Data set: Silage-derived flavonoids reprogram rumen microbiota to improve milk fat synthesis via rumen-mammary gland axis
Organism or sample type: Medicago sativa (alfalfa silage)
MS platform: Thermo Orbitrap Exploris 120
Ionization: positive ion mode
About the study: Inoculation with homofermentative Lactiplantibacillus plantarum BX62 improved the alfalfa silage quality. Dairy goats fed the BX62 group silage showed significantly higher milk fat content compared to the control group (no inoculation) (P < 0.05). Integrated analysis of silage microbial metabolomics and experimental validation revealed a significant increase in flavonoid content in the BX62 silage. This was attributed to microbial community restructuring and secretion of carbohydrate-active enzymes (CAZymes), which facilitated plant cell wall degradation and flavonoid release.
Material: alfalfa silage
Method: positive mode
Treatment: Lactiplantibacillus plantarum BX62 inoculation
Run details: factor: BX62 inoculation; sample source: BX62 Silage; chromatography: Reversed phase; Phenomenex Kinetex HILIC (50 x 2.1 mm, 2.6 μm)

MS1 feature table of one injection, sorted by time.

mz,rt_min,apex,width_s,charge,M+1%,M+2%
257.1898,3.72,4.9e6,5,1,20,-
328.2479,3.72,4.1e6,4,1,19,-
460.3263,3.72,2.9e6,5,-,-,-
255.1954,3.72,2.5e6,4,-,-,-
265.2159,3.72,2.0e6,5,-,-,-
149.1323,3.72,1.9e6,5,-,-,-
426.3212,3.72,1.9e6,5,-,-,-
173.1170,3.72,1.7e6,3,-,-,-
351.1850,3.72,1.6e6,5,-,-,-
434.0904,3.72,1.6e6,3,-,-,-
155.1064,3.72,1.6e6,3,-,-,-
383.1515,3.72,1.5e6,5,-,-,-
657.4571,3.72,1.4e6,3,-,-,-
247.2052,3.72,1.4e6,5,-,-,-
404.2642,3.72,1.3e6,6,-,-,-
695.4023,3.72,1.2e6,3,-,-,-
335.2581,3.73,2.5e6,5,-,-,-
364.2538,3.73,2.1e6,4,-,-,-
371.2409,3.73,1.7e6,5,-,-,-
317.1383,3.73,1.7e6,3,-,-,-
355.1541,3.73,1.6e6,3,-,-,-
505.3530,3.73,1.3e6,2,-,-,-
981.5024,3.73,4.7e6,4,1,51,19
558.4728,3.73,2.4e6,3,1,32,-
411.2355,3.73,1.6e6,20,-,-,-
263.1254,3.73,1.5e6,3,-,-,-
432.2957,3.73,1.5e6,6,-,-,-
813.4629,3.74,4.9e6,4,1,48,19
144.1381,3.74,1.5e6,3,-,-,-
334.2951,3.75,3.9e6,3,1,19,-
458.2904,3.75,1.6e6,5,-,-,-
444.2947,3.75,1.2e6,9,-,-,-
189.1637,3.75,2.1e6,6,-,-,-
414.2855,3.75,2.1e6,6,1,27,-
301.1066,3.75,1.9e6,3,-,-,-
647.3781,3.75,1.6e6,5,-,-,-
418.1135,3.75,1.3e6,4,-,-,-
253.1796,3.76,6.7e6,6,-,-,-
460.2552,3.76,5.4e6,6,-,-,-
217.1585,3.76,3.4e6,7,1,19,-
440.3005,3.76,3.2e6,8,1,24,-
214.2527,3.76,2.8e6,6,1,18,-
199.1479,3.76,2.0e6,7,-,-,-
207.1741,3.76,1.7e6,5,-,-,-
263.1638,3.76,1.5e6,4,-,-,-
244.1904,3.76,1.4e6,3,-,-,-
423.0683,3.76,1.3e6,4,-,-,-
200.2371,3.77,5.5e6,4,1,15,-
319.1880,3.77,2.4e6,3,-,-,-
404.2794,3.77,2.4e6,4,1,25,-
226.1800,3.77,1.5e6,4,-,-,-
995.4816,3.77,5.7e6,4,1,49,20
186.2214,3.77,3.2e6,4,-,-,-
465.1178,3.77,3.1e6,3,1,25,-
477.2746,3.77,2.5e6,3,1,29,-
915.4576,3.77,1.8e6,5,1,48,-
351.2514,3.77,1.4e6,14,-,-,-
665.3883,3.77,1.3e6,6,-,-,-
243.1952,3.78,8.4e6,3,1,13,-
345.0967,3.78,8.0e6,3,1,19,-
381.2610,3.78,6.4e6,4,1,21,-
375.1073,3.78,3.4e6,3,1,23,-
241.1796,3.78,3.0e6,4,-,-,-
179.1428,3.78,2.1e6,8,-,-,-
231.1490,3.78,1.9e6,3,-,-,-
308.1938,3.78,1.4e6,6,-,-,-
254.2476,3.78,1.4e6,4,-,-,-
283.1879,3.79,9.4e6,3,1,17,-
261.2059,3.79,4.3e6,3,-,-,-
409.2560,3.79,3.9e6,12,1,24,-
315.2529,3.79,3.8e6,3,1,17,-
424.3056,3.79,2.5e6,6,1,24,-
390.2847,3.79,2.1e6,6,-,-,-
229.1433,3.79,1.6e6,3,-,-,-
379.2094,3.79,1.4e6,6,-,-,-
265.1409,3.80,9.3e6,3,1,13,-
288.2532,3.80,9.3e6,3,-,-,-
279.2316,3.80,8.8e6,3,1,19,-
333.2636,3.80,5.8e6,3,1,21,-
243.1589,3.80,5.0e6,3,1,11,-
297.2423,3.80,3.5e6,3,1,19,-
423.2353,3.80,3.5e6,6,1,27,-
418.2800,3.80,2.4e6,8,-,-,-
979.4863,3.80,1.6e6,4,1,56,-
436.2670,3.80,1.4e6,3,-,-,-
450.2826,3.80,1.4e6,3,-,-,-
371.2193,3.80,1.3e6,3,-,-,-
260.1855,3.80,1.3e6,2,-,-,-
438.2640,3.81,8.5e6,3,1,33,7
957.5053,3.81,4.4e6,3,1,52,-
271.0963,3.81,2.6e6,3,-,-,-
453.3361,3.81,2.3e6,6,1,30,-
451.2301,3.81,2.2e6,5,1,26,-
251.1253,3.81,2.0e6,3,-,-,-
211.1327,3.81,1.8e6,6,-,-,-
504.3326,3.81,1.8e6,3,-,-,-
246.1698,3.81,1.7e6,3,-,-,-
509.1076,3.81,1.5e6,4,-,-,-
471.3470,3.81,5.8e6,4,1,34,-
849.4239,3.81,5.0e6,4,1,42,17
